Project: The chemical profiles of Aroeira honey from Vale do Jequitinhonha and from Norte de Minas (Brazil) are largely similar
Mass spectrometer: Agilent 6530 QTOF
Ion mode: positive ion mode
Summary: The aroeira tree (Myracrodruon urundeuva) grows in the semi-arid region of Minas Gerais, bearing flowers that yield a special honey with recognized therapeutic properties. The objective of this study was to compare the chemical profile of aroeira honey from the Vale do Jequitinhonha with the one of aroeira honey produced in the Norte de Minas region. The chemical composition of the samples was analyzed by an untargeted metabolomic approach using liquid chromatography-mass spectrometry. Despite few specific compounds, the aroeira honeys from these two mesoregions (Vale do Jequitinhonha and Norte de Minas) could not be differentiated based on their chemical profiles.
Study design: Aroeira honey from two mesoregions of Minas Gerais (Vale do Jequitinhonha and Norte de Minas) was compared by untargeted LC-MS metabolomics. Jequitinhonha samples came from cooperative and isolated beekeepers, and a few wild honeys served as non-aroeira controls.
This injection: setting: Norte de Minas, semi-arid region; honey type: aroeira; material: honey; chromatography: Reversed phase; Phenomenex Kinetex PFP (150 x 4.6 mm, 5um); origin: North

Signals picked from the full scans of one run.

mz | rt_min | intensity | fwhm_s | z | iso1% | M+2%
114.055 | 2.77 | 1.8e3 | 10 | - | - | -
295.012 | 2.77 | 1.8e3 | 12 | - | - | -
156.020 | 2.77 | 1.3e3 | 12 | - | - | -
369.105 | 2.78 | 5.4e3 | 14 | - | - | -
155.021 | 2.78 | 5.0e3 | 17 | - | - | -
321.051 | 2.78 | 3.2e3 | 10 | - | - | -
101.008 | 2.78 | 1.6e3 | 9 | - | - | -
363.599 | 2.78 | 1.6e3 | 9 | - | - | -
332.133 | 2.78 | 1.6e3 | 19 | - | - | -
130.993 | 2.78 | 1.4e3 | 4 | - | - | -
157.008 | 2.78 | 5.5e3 | 25 | - | - | -
201.007 | 2.78 | 4.3e3 | 22 | - | - | -
114.948 | 2.78 | 3.7e3 | 28 | - | - | -
462.158 | 2.78 | 1.7e3 | 9 | - | - | -
171.026 | 2.78 | 1.5e3 | 5 | - | - | -
435.018 | 2.78 | 1.5e3 | 14 | - | - | -
293.073 | 2.78 | 1.3e3 | 4 | - | - | -
705.177 | 2.78 | 1.2e3 | 5 | - | - | -
314.122 | 2.79 | 1.6e3 | 14 | - | - | -
302.150 | 2.79 | 1.6e3 | 7 | - | - | -
465.067 | 2.79 | 1.5e3 | 3 | - | - | -
157.049 | 2.79 | 1.5e3 | 4 | - | - | -
263.560 | 2.79 | 1.4e3 | 6 | - | - | -
182.996 | 2.80 | 3.9e3 | 21 | - | - | -
307.061 | 2.80 | 2.9e3 | 8 | - | - | -
319.150 | 2.80 | 2.8e3 | 12 | - | - | -
215.020 | 2.80 | 1.7e3 | 14 | - | - | -
170.034 | 2.80 | 1.6e3 | 7 | - | - | -
141.055 | 2.80 | 1.5e3 | 20 | - | - | -
431.165 | 2.80 | 1.3e3 | 10 | - | - | -
126.968 | 2.80 | 1.2e3 | 5 | - | - | -
215.049 | 2.81 | 5.4e3 | 6 | - | - | -
112.050 | 2.81 | 4.5e3 | 5 | - | - | -
125.022 | 2.81 | 4.2e3 | 8 | - | - | -
173.028 | 2.81 | 2.7e3 | 20 | - | - | -
230.055 | 2.81 | 2.6e3 | 5 | - | - | -
249.031 | 2.81 | 2.1e3 | 4 | - | - | -
382.085 | 2.81 | 1.8e3 | 3 | - | - | -
427.074 | 2.81 | 1.6e3 | 16 | - | - | -
139.016 | 2.81 | 1.6e3 | 8 | - | - | -
306.153 | 2.81 | 1.5e3 | 14 | - | - | -
129.055 | 2.81 | 1.5e3 | 7 | - | - | -
532.152 | 2.81 | 1.4e3 | 4 | - | - | -
323.118 | 2.81 | 1.3e3 | 7 | - | - | -
214.072 | 2.81 | 1.2e3 | 7 | - | - | -
179.068 | 2.81 | 1.2e3 | 4 | - | - | -
274.131 | 2.82 | 4.9e3 | 14 | - | - | -
185.040 | 2.82 | 4.7e3 | 20 | - | - | -
174.969 | 2.82 | 4.2e3 | 17 | - | - | -
337.021 | 2.82 | 2.4e3 | 12 | - | - | -
309.050 | 2.82 | 2.0e3 | 8 | - | - | -
627.119 | 2.82 | 1.9e3 | 5 | - | - | -
445.114 | 2.82 | 1.7e3 | 5 | - | - | -
204.980 | 2.82 | 1.6e3 | 7 | - | - | -
229.031 | 2.82 | 1.6e3 | 7 | - | - | -
239.102 | 2.82 | 1.6e3 | 7 | - | - | -
721.159 | 2.82 | 1.3e3 | 7 | - | - | -
176.033 | 2.82 | 1.3e3 | 5 | - | - | -
607.112 | 2.82 | 1.2e3 | 4 | - | - | -
189.008 | 2.83 | 4.9e3 | 6 | - | - | -
287.071 | 2.83 | 4.4e3 | 7 | - | - | -
415.106 | 2.83 | 3.8e3 | 4 | - | - | -
377.102 | 2.83 | 3.5e3 | 8 | - | - | -
397.094 | 2.83 | 3.2e3 | 3 | - | - | -
577.154 | 2.83 | 2.6e3 | 6 | - | - | -
128.986 | 2.83 | 2.4e3 | 7 | - | - | -
597.108 | 2.83 | 2.3e3 | 12 | - | - | -
305.080 | 2.83 | 2.1e3 | 6 | - | - | -
450.132 | 2.83 | 1.9e3 | 4 | - | - | -
435.130 | 2.83 | 1.8e3 | 3 | - | - | -
361.586 | 2.83 | 1.7e3 | 5 | - | - | -
230.103 | 2.83 | 1.7e3 | 10 | - | - | -
168.958 | 2.83 | 1.5e3 | 24 | - | - | -
257.054 | 2.83 | 1.2e3 | 9 | - | - | -
380.181 | 2.83 | 4.0e3 | 6 | - | - | -
265.006 | 2.83 | 2.7e3 | 5 | - | - | -
137.017 | 2.83 | 2.2e3 | 11 | - | - | -
288.078 | 2.83 | 2.1e3 | 7 | - | - | -
423.168 | 2.83 | 2.0e3 | 13 | - | - | -
411.090 | 2.83 | 1.9e3 | 9 | - | - | -
127.074 | 2.83 | 1.2e3 | 6 | - | - | -
279.073 | 2.84 | 3.2e3 | 17 | - | - | -
295.065 | 2.84 | 3.0e3 | 6 | - | - | -
145.009 | 2.84 | 2.4e3 | 32 | - | - | -
184.061 | 2.84 | 2.4e3 | 6 | - | - | -
319.100 | 2.84 | 2.2e3 | 18 | - | - | -
344.088 | 2.84 | 2.1e3 | 20 | - | - | -
325.022 | 2.84 | 1.8e3 | 9 | - | - | -
345.098 | 2.84 | 1.8e3 | 3 | - | - | -
382.135 | 2.84 | 1.6e3 | 3 | - | - | -
230.101 | 2.84 | 1.6e3 | 6 | - | - | -
420.185 | 2.84 | 1.5e3 | 6 | - | - | -
180.086 | 2.84 | 1.3e3 | 3 | - | - | -
337.161 | 2.85 | 2.9e3 | 10 | - | - | -
259.077 | 2.85 | 2.6e3 | 15 | - | - | -
198.048 | 2.85 | 2.5e3 | 9 | - | - | -
171.024 | 2.85 | 1.5e3 | 12 | - | - | -
161.030 | 2.85 | 1.5e3 | 6 | - | - | -
677.141 | 2.85 | 1.4e3 | 8 | - | - | -
331.102 | 2.86 | 2.3e3 | 7 | - | - | -
397.106 | 2.86 | 2.2e3 | 5 | - | - | -
261.030 | 2.86 | 2.1e3 | 9 | - | - | -
289.004 | 2.86 | 1.7e3 | 3 | - | - | -
360.094 | 2.86 | 1.6e3 | 5 | - | - | -
261.061 | 2.86 | 1.6e3 | 9 | - | - | -
125.065 | 2.86 | 1.3e3 | 5 | - | - | -
109.068 | 2.86 | 1.3e3 | 4 | - | - | -
349.072 | 2.87 | 4.0e3 | 6 | - | - | -
276.145 | 2.87 | 3.6e3 | 7 | - | - | -
296.124 | 2.87 | 3.2e3 | 10 | - | - | -
434.165 | 2.87 | 2.8e3 | 17 | - | - | -
167.027 | 2.87 | 2.0e3 | 15 | - | - | -
356.152 | 2.87 | 1.6e3 | 2 | - | - | -
375.184 | 2.87 | 1.6e3 | 14 | - | - | -
135.045 | 2.87 | 1.5e3 | 7 | - | - | -
442.112 | 2.87 | 1.3e3 | 7 | - | - | -
364.091 | 2.88 | 5.5e3 | 7 | - | - | -
483.168 | 2.88 | 4.7e3 | 9 | - | - | -
324.133 | 2.88 | 1.8e3 | 7 | - | - | -
433.125 | 2.88 | 1.3e3 | 6 | - | - | -
437.057 | 2.88 | 1.2e3 | 3 | - | - | -
280.063 | 2.88 | 5.2e3 | 6 | - | - | -
179.056 | 2.88 | 2.3e3 | 7 | - | - | -
233.123 | 2.88 | 1.6e3 | 2 | - | - | -
243.018 | 2.88 | 1.5e3 | 5 | - | - | -
595.087 | 2.88 | 1.4e3 | 6 | - | - | -
270.135 | 2.88 | 1.4e3 | 6 | - | - | -
524.228 | 2.88 | 1.3e3 | 9 | - | - | -
133.050 | 2.89 | 3.7e3 | 9 | - | - | -
352.084 | 2.89 | 3.0e3 | 5 | - | - | -
189.042 | 2.89 | 1.9e3 | 16 | - | - | -
332.130 | 2.89 | 1.7e3 | 13 | - | - | -
279.041 | 2.89 | 1.7e3 | 11 | - | - | -
241.944 | 2.89 | 1.7e3 | 23 | - | - | -
356.156 | 2.89 | 1.7e3 | 5 | - | - | -
303.114 | 2.89 | 1.6e3 | 17 | - | - | -
333.077 | 2.89 | 1.3e3 | 6 | - | - | -
126.948 | 2.90 | 4.1e3 | 29 | - | - | -
236.149 | 2.90 | 3.9e3 | 7 | - | - | -
395.028 | 2.90 | 2.1e3 | 7 | 1 | 40 | -
254.058 | 2.90 | 1.7e3 | 3 | - | - | -
416.156 | 2.91 | 2.2e3 | 26 | - | - | -
450.156 | 2.91 | 1.6e3 | 6 | - | - | -
484.174 | 2.91 | 1.6e3 | 8 | - | - | -
198.048 | 2.91 | 1.4e3 | 4 | - | - | -
212.054 | 2.91 | 1.2e3 | 3 | - | - | -
435.058 | 2.92 | 3.3e3 | 19 | - | - | -
272.965 | 2.92 | 2.0e3 | 32 | - | - | -
348.162 | 2.92 | 1.9e3 | 25 | - | - | -
473.125 | 2.92 | 1.8e3 | 6 | - | - | -
276.074 | 2.92 | 1.3e3 | 9 | - | - | -
332.967 | 2.92 | 1.2e3 | 16 | - | - | -
291.105 | 2.93 | 2.4e3 | 12 | - | - | -
345.077 | 2.93 | 2.2e3 | 9 | - | - | -
199.021 | 2.93 | 2.0e3 | 9 | - | - | -
289.048 | 2.93 | 1.8e3 | 6 | - | - | -
344.167 | 2.93 | 1.7e3 | 8 | - | - | -
307.101 | 2.93 | 1.6e3 | 8 | - | - | -
456.179 | 2.93 | 1.3e3 | 6 | - | - | -
156.957 | 2.93 | 1.2e3 | 4 | - | - | -
280.101 | 2.94 | 2.4e3 | 10 | - | - | -
305.136 | 2.94 | 1.8e3 | 12 | - | - | -
159.025 | 2.94 | 1.4e3 | 12 | - | - | -
277.052 | 2.94 | 2.0e3 | 7 | - | - | -
261.027 | 2.94 | 1.7e3 | 4 | - | - | -
451.030 | 2.94 | 1.7e3 | 11 | - | - | -
271.083 | 2.95 | 4.0e3 | 10 | - | - | -
417.048 | 2.95 | 1.5e3 | 18 | - | - | -
437.055 | 2.95 | 1.4e3 | 16 | - | - | -
205.028 | 2.95 | 1.3e3 | 4 | - | - | -
409.132 | 2.95 | 1.3e3 | 10 | - | - | -
301.088 | 2.96 | 2.3e3 | 8 | - | - | -
272.113 | 2.96 | 2.2e3 | 14 | - | - | -
271.052 | 2.96 | 1.5e3 | 5 | - | - | -
279.038 | 2.96 | 1.5e3 | 3 | - | - | -
129.054 | 2.96 | 1.2e3 | 16 | - | - | -
381.127 | 2.97 | 4.6e3 | 7 | - | - | -
169.008 | 2.97 | 3.5e3 | 30 | - | - | -
270.968 | 2.97 | 3.4e3 | 26 | - | - | -
305.083 | 2.97 | 3.1e3 | 14 | - | - | -
525.130 | 2.97 | 2.6e3 | 10 | - | - | -
414.144 | 2.97 | 1.3e3 | 12 | - | - | -
142.997 | 2.97 | 1.3e3 | 4 | - | - | -
479.047 | 2.97 | 1.3e3 | 23 | - | - | -
124.991 | 2.98 | 2.5e3 | 24 | - | - | -
142.122 | 2.98 | 2.3e3 | 7 | - | - | -
335.092 | 2.98 | 2.0e3 | 15 | - | - | -
252.956 | 2.98 | 1.8e3 | 14 | - | - | -
330.153 | 2.98 | 1.5e3 | 2 | - | - | -
161.025 | 2.98 | 1.5e3 | 7 | - | - | -
463.143 | 2.98 | 1.4e3 | 17 | - | - | -
415.076 | 2.98 | 1.3e3 | 7 | - | - | -
233.034 | 2.99 | 2.6e3 | 6 | - | - | -
312.140 | 2.99 | 2.0e3 | 9 | - | - | -
279.041 | 2.99 | 1.8e3 | 9 | - | - | -
382.146 | 2.99 | 1.6e3 | 9 | - | - | -
226.107 | 2.99 | 1.6e3 | 15 | - | - | -
505.206 | 2.99 | 1.3e3 | 10 | - | - | -
263.060 | 2.99 | 4.2e3 | 6 | - | - | -
310.090 | 2.99 | 3.8e3 | 9 | 1 | 31 | -
